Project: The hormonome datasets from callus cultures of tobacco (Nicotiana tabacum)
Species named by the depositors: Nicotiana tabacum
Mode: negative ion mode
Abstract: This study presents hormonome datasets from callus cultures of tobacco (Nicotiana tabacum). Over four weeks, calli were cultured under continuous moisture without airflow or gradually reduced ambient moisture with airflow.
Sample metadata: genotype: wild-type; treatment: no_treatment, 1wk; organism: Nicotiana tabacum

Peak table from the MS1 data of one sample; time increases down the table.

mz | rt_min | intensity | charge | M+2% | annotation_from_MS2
179.014 | 9.92 | 5.1e4 | - | - |
174.020 | 9.95 | 2.9e3 | - | - |
179.108 | 10.01 | 1.8e3 | - | - |
173.986 | 10.04 | 9.7e2 | - | - |
179.026 | 10.05 | 6.7e2 | - | - |
179.035 | 10.08 | 2.1e5 | - | - |
179.048 | 10.12 | 4.7e4 | - | - |
174.085 | 10.13 | 1.6e4 | - | - |
179.108 | 10.17 | 1.3e3 | - | - |
179.083 | 10.20 | 1.0e3 | - | - |
179.002 | 10.24 | 5.2e3 | - | - |
179.010 | 10.25 | 1.0e4 | - | - |
179.119 | 10.28 | 2.7e3 | - | - |
174.097 | 10.31 | 2.1e3 | - | - |
178.958 | 10.36 | 7.9e2 | - | - |
174.049 | 10.37 | 1.9e3 | - | - |
173.987 | 10.40 | 1.9e3 | - | - |
174.122 | 10.41 | 7.8e3 | - | - |
179.002 | 10.42 | 1.2e3 | - | - |
179.071 | 10.45 | 4.4e4 | - | - |
179.063 | 10.47 | 2.6e3 | - | - |
179.060 | 10.47 | 2.5e3 | - | - |
174.028 | 10.59 | 1.3e3 | - | - |
179.087 | 10.62 | 4.8e5 | - | - |
174.085 | 10.65 | 4.7e4 | - | - |
174.110 | 10.70 | 1.8e3 | - | - |
174.056 | 10.75 | 1.1e4 | - | - | C10H8NO2-
174.122 | 10.76 | 1.9e3 | - | - |
179.108 | 10.79 | 1.7e3 | - | - |
179.056 | 10.92 | 7.1e3 | - | - |
179.087 | 10.96 | 1.1e3 | - | - |
179.071 | 10.99 | 2.3e5 | - | - |
174.110 | 11.00 | 1.8e3 | - | - |
174.020 | 11.06 | 2.8e3 | - | - |
174.056 | 11.07 | 1.0e4 | - | - |
179.063 | 11.08 | 2.9e3 | - | - |
179.060 | 11.11 | 2.4e3 | - | - |
174.085 | 11.12 | 1.9e4 | - | - |
178.978 | 11.17 | 2.8e4 | - | - |
179.014 | 11.17 | 1.9e4 | - | - |
174.077 | 11.17 | 2.7e3 | - | - |
179.071 | 11.23 | 4.7e5 | - | - |
178.999 | 11.29 | 4.0e3 | - | - |
174.122 | 11.31 | 2.0e4 | - | - |
174.041 | 11.35 | 1.8e3 | - | - |
174.049 | 11.39 | 1.7e3 | - | - |
179.035 | 11.40 | 1.1e6 | - | - |
174.085 | 11.40 | 3.7e3 | - | - |
179.045 | 11.43 | 4.9e3 | - | - |
179.108 | 11.49 | 2.0e3 | - | - |
263.041 | 11.52 | 2.3e3 | - | - |
269.077 | 11.54 | 9.4e4 | - | - |
269.103 | 11.56 | 4.7e4 | - | - |
269.067 | 11.62 | 2.8e3 | - | - |
263.056 | 11.63 | 3.4e4 | - | - |
263.129 | 11.68 | 8.9e3 | - | - |
263.092 | 11.70 | 2.5e4 | - | - |
269.114 | 11.71 | 9.3e2 | - | - |
263.035 | 11.71 | 4.5e3 | - | - |
269.249 | 11.73 | 1.9e3 | - | - |
263.104 | 11.74 | 1.8e3 | - | - |
263.112 | 11.75 | 2.8e3 | - | - |
263.069 | 11.77 | 2.1e3 | - | - |
263.140 | 11.78 | 2.3e3 | - | - |
269.059 | 11.79 | 1.5e3 | - | - |
269.077 | 11.81 | 3.6e3 | - | - |
269.248 | 11.84 | 1.6e3 | - | - |
262.993 | 11.86 | 1.1e3 | - | - |
263.041 | 11.87 | 1.9e3 | - | - |
269.148 | 11.90 | 1.1e3 | - | - |
269.249 | 11.91 | 2.0e3 | - | - |
263.069 | 11.93 | 2.2e3 | - | - |
263.113 | 11.99 | 2.8e3 | - | - |
269.077 | 12.03 | 9.2e4 | - | - |
263.104 | 12.04 | 2.0e3 | - | - |
262.993 | 12.05 | 1.3e3 | - | - |
263.150 | 12.08 | 2.1e4 | - | - |
269.167 | 12.09 | 7.3e3 | - | - |
269.249 | 12.12 | 1.8e3 | - | - |
269.115 | 12.13 | 6.4e3 | - | - |
269.094 | 12.13 | 3.1e3 | - | - |
263.129 | 12.15 | 6.0e4 | - | - |
269.067 | 12.17 | 2.0e3 | - | - |
269.006 | 12.17 | 1.2e3 | - | - |
269.103 | 12.20 | 2.6e5 | - | - |
269.176 | 12.28 | 2.5e4 | - | - |
263.069 | 12.30 | 1.3e3 | - | - |
269.123 | 12.32 | 1.6e3 | - | - |
263.150 | 12.33 | 1.7e6 | - | - |
269.023 | 12.34 | 1.5e3 | - | - |
262.976 | 12.36 | 2.9e3 | - | - |
269.139 | 12.37 | 1.8e5 | - | - |
263.114 | 12.38 | 2.8e3 | - | - |
263.069 | 12.40 | 1.8e3 | - | - |
269.093 | 12.40 | 1.1e4 | - | - |
269.046 | 12.43 | 5.1e3 | - | - |
269.249 | 12.45 | 1.4e3 | - | - |
263.104 | 12.46 | 3.2e3 | - | - |
263.035 | 12.46 | 1.7e3 | - | - |
269.067 | 12.48 | 2.4e3 | - | - |
269.005 | 12.48 | 1.0e3 | - | - |
269.151 | 12.49 | 2.3e3 | - | - |
263.140 | 12.51 | 2.4e3 | - | - |
263.165 | 12.51 | 1.4e3 | - | - |
269.058 | 12.54 | 2.3e3 | - | - |
269.005 | 12.54 | 1.0e3 | - | - |
263.069 | 12.54 | 1.3e3 | - | - |
269.046 | 12.55 | 1.2e3 | - | - |
269.249 | 12.57 | 1.4e3 | - | - |
269.114 | 12.59 | 1.3e3 | - | - |
263.092 | 12.61 | 5.6e4 | - | - |
263.077 | 12.65 | 4.0e4 | - | - |
269.078 | 12.66 | 2.2e3 | - | - |
269.059 | 12.68 | 2.0e3 | - | - |
263.035 | 12.69 | 1.7e3 | - | - |
269.150 | 12.71 | 4.3e3 | - | - |
269.249 | 12.71 | 1.7e3 | - | - |
263.069 | 12.73 | 2.2e3 | - | - |
269.103 | 12.75 | 5.3e4 | - | - |
269.249 | 12.80 | 1.5e3 | - | - |
269.005 | 12.80 | 1.4e3 | - | - |
263.069 | 12.84 | 1.4e3 | - | - |
263.129 | 12.88 | 5.1e4 | - | - |
269.176 | 12.92 | 1.4e4 | - | - |
269.060 | 12.93 | 3.0e3 | - | - |
263.077 | 12.95 | 5.0e4 | - | - |
269.130 | 12.96 | 3.4e4 | - | - |
269.103 | 12.98 | 5.3e4 | - | - |
263.165 | 12.99 | 9.0e3 | - | - |
263.035 | 13.00 | 1.9e3 | - | - |
269.046 | 13.01 | 5.2e3 | - | - |
268.999 | 13.01 | 1.1e3 | - | - |
269.077 | 13.02 | 1.6e3 | - | - |
269.166 | 13.07 | 1.3e6 | - | - |
269.175 | 13.12 | 1.1e4 | - | - |
263.129 | 13.13 | 1.4e6 | - | - |
269.119 | 13.14 | 1.7e3 | - | - |
269.025 | 13.17 | 3.0e3 | - | - |
263.025 | 13.17 | 3.6e3 | - | - |
262.993 | 13.17 | 1.1e3 | - | - |
269.077 | 13.18 | 2.3e3 | - | - |
269.046 | 13.19 | 5.3e3 | - | - |
269.067 | 13.19 | 2.6e3 | - | - |
269.249 | 13.20 | 1.1e3 | - | - |
263.077 | 13.20 | 3.0e4 | - | - |
263.105 | 13.21 | 4.5e3 | - | - |
269.082 | 13.22 | 1.3e3 | - | - |
262.976 | 13.23 | 1.3e3 | - | - |
263.165 | 13.24 | 1.8e3 | - | - |
262.993 | 13.25 | 1.2e3 | - | - |
263.035 | 13.26 | 2.6e3 | - | - |
268.999 | 13.30 | 5.7e4 | - | - |
269.103 | 13.31 | 3.9e4 | - | - |
269.124 | 13.34 | 1.7e3 | - | - |
269.176 | 13.41 | 1.6e4 | - | - |
269.159 | 13.41 | 5.5e3 | - | - |
263.069 | 13.43 | 1.6e3 | - | - |
263.085 | 13.43 | 1.2e3 | - | - |
269.067 | 13.47 | 2.3e3 | - | - |
269.167 | 13.48 | 1.8e3 | - | - |
262.993 | 13.51 | 1.6e3 | - | - |
268.999 | 13.54 | 2.6e4 | - | - |
263.056 | 13.57 | 3.9e3 | - | - |
269.006 | 13.57 | 1.4e3 | - | - |
263.035 | 13.59 | 1.4e3 | - | - |
269.159 | 13.59 | 4.0e3 | - | - |
263.069 | 13.65 | 1.8e3 | - | - |
269.212 | 13.66 | 6.0e3 | - | - |
269.115 | 13.66 | 1.3e3 | - | - |
263.105 | 13.71 | 4.1e3 | - | - |
263.035 | 13.71 | 1.4e3 | - | - |
263.077 | 13.74 | 1.8e5 | - | - |
269.248 | 13.76 | 1.6e3 | - | - |
263.035 | 13.77 | 1.6e3 | - | - |
269.005 | 13.79 | 1.5e3 | - | - |
269.040 | 13.80 | 1.5e3 | - | - |
268.998 | 13.81 | 2.3e3 | - | - |
263.140 | 13.85 | 1.4e3 | - | - |
269.082 | 13.88 | 9.3e3 | - | - |
263.070 | 13.91 | 1.2e3 | - | - |
269.249 | 13.92 | 1.2e3 | - | - |
263.092 | 13.94 | 2.7e4 | - | - |
269.139 | 13.98 | 6.0e5 | - | - |
263.150 | 13.99 | 3.1e4 | - | - |
269.059 | 14.01 | 2.6e3 | - | - |
269.116 | 14.01 | 1.0e3 | - | - |
263.106 | 14.01 | 6.0e3 | - | - |
269.067 | 14.03 | 1.8e3 | - | - |
263.070 | 14.05 | 1.2e3 | - | - |
268.999 | 14.09 | 1.1e4 | - | - |
269.082 | 14.09 | 1.5e3 | - | - |
262.935 | 14.09 | 9.6e2 | - | - |
263.035 | 14.10 | 1.6e3 | - | - |
263.069 | 14.13 | 1.1e3 | - | - |
269.067 | 14.14 | 2.0e3 | - | - |
263.035 | 14.19 | 1.4e3 | - | - |
263.069 | 14.22 | 1.0e3 | - | - |
269.067 | 14.22 | 1.7e3 | - | - |
269.249 | 14.22 | 1.4e3 | - | - |
263.140 | 14.26 | 1.0e3 | - | - |
